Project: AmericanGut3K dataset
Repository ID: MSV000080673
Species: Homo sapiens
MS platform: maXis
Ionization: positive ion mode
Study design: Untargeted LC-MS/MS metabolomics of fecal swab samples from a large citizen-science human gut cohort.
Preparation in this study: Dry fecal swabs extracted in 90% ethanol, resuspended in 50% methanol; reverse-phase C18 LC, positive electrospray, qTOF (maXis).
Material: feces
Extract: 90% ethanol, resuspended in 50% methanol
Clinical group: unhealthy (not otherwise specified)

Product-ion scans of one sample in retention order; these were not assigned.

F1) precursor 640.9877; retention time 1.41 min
380.9901(100), 597.9850(100), 387.8134(88), 348.9435(85), 350.8331(83), 457.9904(72), 518.0095(68), 224.1323(60), 544.8358(57), 598.1418(57), 152.9830(55), 507.1286(55), 231.0155(52), 316.9438(52), 599.9593(52), 403.9141(50), 510.0341(50), 140.0682(48), 582.0266(45), 306.8702(40)

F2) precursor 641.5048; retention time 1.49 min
602.0292(100), 455.3783(57), 151.9503(46), 191.9571(44), 602.2214(42), 483.0983(41), 604.0485(37), 641.4968(33), 352.9462(30), 537.9155(27), 542.0092(27), 584.8599(27), 547.7690(25), 582.0096(25), 398.9527(23), 492.8765(23), 425.8232(22), 601.9856(22), 318.9369(20), 339.2057(20), 460.9867(20)

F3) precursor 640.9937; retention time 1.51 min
602.0161(100), 615.3793(55), 455.9846(52), 528.8815(47), 535.0981(47), 580.1343(47), 371.9605(44), 452.8389(42), 582.1344(42), 140.0706(40), 243.9378(40), 501.9863(40), 457.9298(37), 541.9977(37), 399.8792(34), 477.9987(34), 597.9576(34), 480.9361(32), 455.8816(31), 566.7966(31), 638.1992(31), 562.0053(29), 546.8912(27), 288.9414(26)

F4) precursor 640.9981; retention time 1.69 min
641.0019(100), 487.1389(22), 268.9261(22), 622.0331(22), 451.8749(21), 602.0236(19), 445.9891(18), 622.5010(18), 243.2148(17), 448.5200(17), 538.8116(17), 638.9786(15), 499.1151(15), 266.9319(14), 223.1035(13), 538.8820(13), 637.9674(13), 289.9332(12), 341.9928(12), 532.8004(12), 485.1602(11), 577.9532(11), 308.8772(10), 518.7408(10), 520.0572(10), 547.0702(10)

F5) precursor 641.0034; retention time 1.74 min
641.0112(100), 541.3668(37), 230.0955(31), 296.9912(28), 521.9843(25), 435.9950(23), 492.9484(21), 622.0369(21), 228.9771(20), 543.0022(19), 267.9444(18), 355.9698(17), 541.9879(17), 362.7354(16), 602.0200(16), 621.9989(16), 473.0757(15), 561.7750(15), 597.9354(15), 270.9847(14), 459.9770(14), 562.0025(14), 374.9630(13), 407.9075(13)

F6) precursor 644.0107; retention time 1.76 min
644.0056(100), 640.9993(12), 602.0192(8), 641.5026(5), 642.0083(4), 429.0530(4), 625.0388(3), 269.9680(3), 173.1317(3), 183.0675(3), 290.9247(3), 373.9439(3), 309.9487(3), 351.9713(3), 576.2506(3), 641.7563(3), 575.5159(2), 495.9971(2), 212.9181(2), 374.0245(2), 561.9926(2), 499.9981(2), 514.7305(2), 423.8669(2), 529.4443(2), 549.0607(2), 594.8089(2), 639.9762(2), 275.9996(2), 522.0081(2), 456.0051(2), 484.6853(2), 610.8713(2), 622.0189(2), 271.9342(2), 397.9609(2)

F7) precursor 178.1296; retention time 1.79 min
166.0420(100), 121.0289(81), 119.0510(76), 172.9487(68), 91.0539(57), 140.9471(43)

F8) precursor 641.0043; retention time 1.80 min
641.0077(100), 602.0225(55), 619.9799(37), 620.6974(26), 471.1067(23), 580.9089(23), 340.0413(21), 331.9916(20), 509.9475(19), 637.2548(19), 247.9397(18), 636.6830(18), 450.9582(17), 262.8473(16), 292.9276(16), 332.9354(16), 441.9864(16), 598.0316(15), 591.8049(14), 296.9450(14), 332.8706(14), 597.9698(14), 536.8156(13), 601.9522(13), 622.0066(12)

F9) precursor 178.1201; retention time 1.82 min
178.1226(100), 119.0498(23), 158.9632(20), 101.0038(16), 84.9584(13), 131.0042(9), 159.9410(7), 133.9671(6), 155.9724(5)

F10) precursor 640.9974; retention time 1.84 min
640.9988(100), 561.9985(78), 254.9298(57), 602.0063(49), 468.7110(46), 248.9141(43), 212.9691(41), 370.9605(41), 414.0019(41), 487.8057(41), 427.9706(40), 495.0652(35), 477.9857(34), 540.9798(34), 545.9659(34), 210.9217(32), 196.9170(29), 329.9564(29), 336.9446(29), 479.1562(29), 564.7969(29), 622.0167(29), 401.1185(28), 494.6895(28), 203.9947(25), 387.8588(24), 406.8438(24), 547.9125(24), 601.9568(24), 611.6240(24), 622.9511(24)

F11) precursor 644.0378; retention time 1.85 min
602.0226(100), 640.9991(91), 545.2523(46), 415.9742(39), 582.0236(28), 458.9537(27), 375.8770(26), 411.9759(25), 105.0706(24), 386.8140(24), 439.0938(24), 225.8946(23), 402.8539(22), 551.7300(22), 597.9590(22), 517.9941(20), 161.0158(19), 325.8951(19), 642.0001(19), 254.9241(18), 262.9866(18), 463.1314(18), 471.7524(18), 600.4736(18), 538.0190(17)

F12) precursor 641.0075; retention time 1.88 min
641.0015(100), 602.0170(38), 404.7669(25), 121.9656(25), 582.0091(25), 438.9518(24), 268.9911(23), 597.1004(22), 248.9842(22), 337.9315(18), 637.9696(18), 210.8797(16), 229.9963(16), 597.9390(16), 348.8849(15), 371.9711(15), 517.7568(15), 575.1326(13)

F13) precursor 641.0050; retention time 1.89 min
641.0027(100), 602.0114(88), 622.0181(48), 517.9972(38), 309.9486(32), 479.0214(32), 324.9578(29), 350.0390(28), 206.9701(27), 212.8888(27), 246.9180(27), 245.9364(26), 562.9366(25), 391.9851(22), 427.1460(22), 582.0304(22), 603.0300(22), 254.9230(21), 227.9321(20), 392.9524(20), 595.8958(19), 208.9304(18), 580.0088(18), 385.2321(17), 393.9767(17), 401.9571(17), 373.9672(17), 185.1330(16)

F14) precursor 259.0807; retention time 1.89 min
198.1095(100), 226.0456(100), 246.0284(100), 207.0696(90), 86.0977(80), 176.0712(77), 240.2144(77), 225.8890(57)

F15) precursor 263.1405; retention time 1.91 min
261.1278(100), 263.1420(63), 84.0434(29), 217.9430(22), 194.0455(21), 186.0578(15)

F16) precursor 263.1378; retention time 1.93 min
261.1310(100), 263.1341(32), 175.0385(5), 164.0399(4), 131.0273(4), 82.9464(4), 231.9349(3), 80.9501(3), 200.8860(3), 238.8745(3), 182.0102(3), 206.1037(3), 167.0494(3), 221.0238(2), 258.1661(2)

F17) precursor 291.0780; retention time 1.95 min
289.0916(100), 291.0783(39), 223.9633(10), 249.1052(10), 133.0194(10), 270.0543(9), 285.9066(8), 197.9971(8), 233.0609(7), 222.0720(6), 177.0430(5)

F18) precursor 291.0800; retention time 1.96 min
289.0901(100), 291.0819(41), 231.0885(13), 195.0554(6), 221.0779(6), 159.0356(5), 248.1375(5), 222.0195(5), 234.9534(5), 267.8759(5), 184.9412(5), 225.0157(4), 233.0717(4), 206.8672(4), 173.9964(3), 227.1977(3), 169.0766(3), 265.0962(3), 282.9043(3)

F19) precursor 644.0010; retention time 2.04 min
640.9957(100), 601.7919(49), 139.0220(48), 441.2243(48), 602.0237(46), 639.9658(42), 577.7086(39), 622.0323(39), 350.9424(37), 310.0096(36), 478.9626(36), 479.1837(36), 389.0388(34), 551.7360(34), 563.1642(34), 325.7915(33), 641.5034(33), 317.2100(31), 161.0914(30), 428.1085(30), 584.7237(30), 637.9555(30), 562.0018(28), 588.3606(28), 384.0682(27), 518.0079(27), 642.3554(27), 460.9695(25), 554.9639(25), 569.2655(25), 595.0669(25)

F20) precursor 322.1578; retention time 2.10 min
303.1430(100), 322.1530(35), 304.1473(13), 248.1273(7), 171.1405(6), 139.1155(5), 244.9098(5), 305.1210(5), 312.9645(5), 281.9330(5), 319.3467(5), 305.1481(5), 242.2452(4), 299.9106(4), 214.9901(4), 277.0934(4), 234.8597(4), 303.0255(3), 303.0980(3), 240.9034(3), 319.3090(3), 109.0967(3), 175.0779(3), 243.1507(3), 251.0735(3), 261.1059(3), 301.1220(3), 302.2694(3), 317.2022(3), 281.0126(3), 303.7216(3)

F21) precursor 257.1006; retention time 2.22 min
257.1008(100), 239.1557(13), 216.1912(8), 228.1808(7), 137.9727(6), 153.0200(6), 198.9320(5), 233.0109(5), 158.9273(4), 184.9452(4)

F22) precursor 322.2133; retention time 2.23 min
320.1386(100), 322.2140(50), 143.1216(28), 174.8537(15), 173.1279(13), 148.1499(11), 161.2009(8), 232.1014(8), 304.1458(8), 288.0610(7), 303.1418(7), 275.1559(7), 98.9751(7), 174.1286(7), 278.9648(7), 237.0093(6), 243.1484(6), 251.0813(6), 316.1394(6), 276.1104(5), 239.2012(5)

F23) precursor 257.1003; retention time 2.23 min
257.0997(100), 161.1306(8), 234.9592(8), 140.0718(6), 202.9801(6), 215.9974(6), 83.0836(5), 153.0001(4)

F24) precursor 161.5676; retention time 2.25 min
148.0578(100), 126.0442(96), 139.0536(51), 119.0007(25), 122.0456(23), 91.0237(22), 143.0006(22), 135.0529(21)

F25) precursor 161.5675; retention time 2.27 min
148.0578(100), 126.0439(91), 139.0515(58), 135.0488(44), 97.0760(20), 126.9914(19), 134.0081(16), 145.0165(13), 150.9729(10)

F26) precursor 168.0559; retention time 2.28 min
168.0568(100), 84.9591(20), 139.0503(17), 126.0437(13), 145.0075(9), 148.0469(9), 146.0445(8), 163.0306(7), 151.0962(6), 133.0140(6), 121.0730(5), 135.0497(5), 162.0121(5), 128.0081(4), 143.9995(4), 162.1428(4), 149.9704(4)

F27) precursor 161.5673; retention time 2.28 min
139.0524(100), 126.0458(47), 104.0299(32), 100.9788(25), 148.0571(25), 115.0944(24), 145.0190(24), 100.9946(19), 115.9593(19)

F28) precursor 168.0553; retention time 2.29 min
168.0557(100), 84.9607(24), 125.9867(24), 126.0468(12), 140.9537(8), 122.0595(6), 133.0321(6), 105.0442(5), 79.0528(4), 104.0310(4), 115.0046(4)

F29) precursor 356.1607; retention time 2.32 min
356.1591(100), 127.0385(9), 172.9967(8), 235.1378(8), 289.8676(7), 285.1130(7), 315.2294(6), 333.1397(6), 296.1996(6), 180.9774(6), 336.9669(5), 163.0263(5), 287.0344(5)

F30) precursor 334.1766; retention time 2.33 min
334.1779(100), 157.0972(8), 272.1406(5), 158.1057(5), 159.1142(5), 141.0670(3), 257.1154(3), 113.0693(2), 303.1371(2), 148.0757(2), 291.1320(2), 129.1086(2), 139.0916(2), 301.0482(2), 276.8907(2), 138.0943(2), 148.1136(1), 307.1058(1), 138.0501(1), 243.1076(1), 298.1706(1), 304.1413(1), 110.0873(1), 189.0386(1), 275.1139(1), 305.1476(1), 305.8666(1), 137.0726(1), 175.1226(1), 109.0710(1), 154.0707(1), 177.9318(1), 261.8362(1), 185.0859(1), 218.0599(1), 273.1412(1)

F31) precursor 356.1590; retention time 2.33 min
356.1576(100), 133.1066(15), 203.0368(14), 164.9986(13), 213.0893(12), 203.9960(10), 183.0103(8), 246.9397(8), 204.1203(7), 310.8430(7), 312.2061(7), 123.0471(5), 249.8537(5), 354.2114(5), 265.0177(5)

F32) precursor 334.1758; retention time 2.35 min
334.1767(100), 157.0987(18), 272.1483(11), 303.1434(10), 185.0972(7), 158.1059(6), 316.1713(5), 159.1097(5), 274.1382(4), 243.1094(4), 127.0882(3), 332.1687(3), 320.8551(3), 132.1096(3), 121.0952(2), 130.0844(2), 252.0778(2), 234.9904(2), 113.0727(2), 275.0913(2), 132.0795(2), 167.0798(2), 296.2365(2), 228.1075(2), 232.1007(2), 249.1309(2), 257.1202(2), 271.1330(2), 133.0831(2), 206.9743(2), 316.1451(2), 189.0892(2), 227.1963(2), 175.1319(2), 231.1233(2), 197.1284(2)

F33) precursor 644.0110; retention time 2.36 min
644.0117(100), 641.0012(24), 602.0167(20), 245.9393(11), 627.3837(8), 383.0198(8), 511.9849(7), 270.1747(7), 580.1304(6), 641.7850(6), 209.1514(6), 481.0554(6), 504.3131(5), 442.0944(5), 603.0168(5), 448.9539(5), 111.0831(5), 178.8836(4), 190.2174(4), 381.0038(4), 522.3985(4), 571.3891(4), 610.3931(4), 612.9380(4), 640.9450(4), 220.9627(4), 273.0984(4), 455.9937(4), 458.2325(4), 341.1502(4), 290.9222(4), 540.0602(4), 605.5047(4), 563.0135(4), 396.9498(3), 582.0201(3)

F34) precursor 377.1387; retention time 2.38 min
377.1429(100), 167.0216(17), 338.2001(10), 375.1616(9), 211.0848(7), 355.1960(7), 336.8078(7), 153.0945(6), 283.0054(6), 173.0854(6), 305.1075(6), 292.9745(6), 360.2018(6), 115.9606(6), 136.0546(6), 312.0705(5), 333.1130(5), 335.1587(5), 227.1998(5), 374.0551(5), 247.9299(5), 337.1758(5), 295.0858(4), 343.1116(4), 332.1068(4)

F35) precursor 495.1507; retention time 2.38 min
495.1483(100), 155.0898(11), 364.1592(10), 423.1438(10), 120.0859(9), 176.0999(9), 142.9391(9), 433.2018(8), 107.0525(7), 118.0910(7), 150.0244(7), 252.9249(7), 274.0052(7), 315.7933(7), 288.2027(7), 205.1458(7), 358.1884(7), 493.1646(6), 262.1145(6), 449.2057(6), 453.2549(6), 327.0391(5), 448.8348(5), 440.1400(5), 339.2174(5), 394.9443(5), 253.0835(5), 317.2694(5), 472.9394(5)

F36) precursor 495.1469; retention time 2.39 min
495.1491(100), 383.1950(7), 447.1135(7), 239.0827(6), 142.9378(6), 287.1600(6), 223.8885(6), 183.0818(5), 246.0930(5), 493.0936(5), 112.9984(5), 215.0531(5), 464.1438(5), 468.2259(5), 227.0289(5), 332.2031(5), 375.1904(5), 187.1329(4), 323.8558(4), 488.1757(4), 409.2537(4), 133.1052(4), 478.2577(4), 310.9426(4), 255.0358(4), 338.9799(4), 469.0046(3)

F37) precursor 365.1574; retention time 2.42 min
363.1631(100), 365.1594(54), 305.1649(4), 261.1259(2), 339.2203(2), 126.0038(1)

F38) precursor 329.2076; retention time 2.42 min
89.0604(100), 327.2029(99), 133.0872(99), 177.1122(45), 134.0904(10), 221.1398(9), 90.0654(7), 283.1782(7), 239.1519(4), 329.2073(4), 195.1253(4), 178.1142(2), 222.1440(2), 87.0458(2), 135.0925(2), 131.0709(2), 309.1924(2), 265.1586(1), 284.1822(1), 132.0727(1)

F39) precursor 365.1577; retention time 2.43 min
363.1629(100), 365.1588(21), 305.1577(11)

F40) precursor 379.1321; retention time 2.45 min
377.1427(100), 379.1311(50), 319.1374(26), 207.0492(5), 277.0950(5), 296.0422(5), 261.1272(4), 233.0715(4), 251.0818(4), 263.1427(4), 141.0897(3), 295.2111(3), 321.1295(3), 292.0610(3), 360.3885(3), 173.9958(3), 189.0414(3), 361.1454(3), 189.0266(3), 229.0808(3), 279.1027(3), 377.0872(3), 222.0937(2), 265.0977(2), 291.0667(2), 195.0548(2), 275.0795(2), 127.9683(2), 255.8656(2), 333.1326(2), 165.1004(2), 320.0915(2)
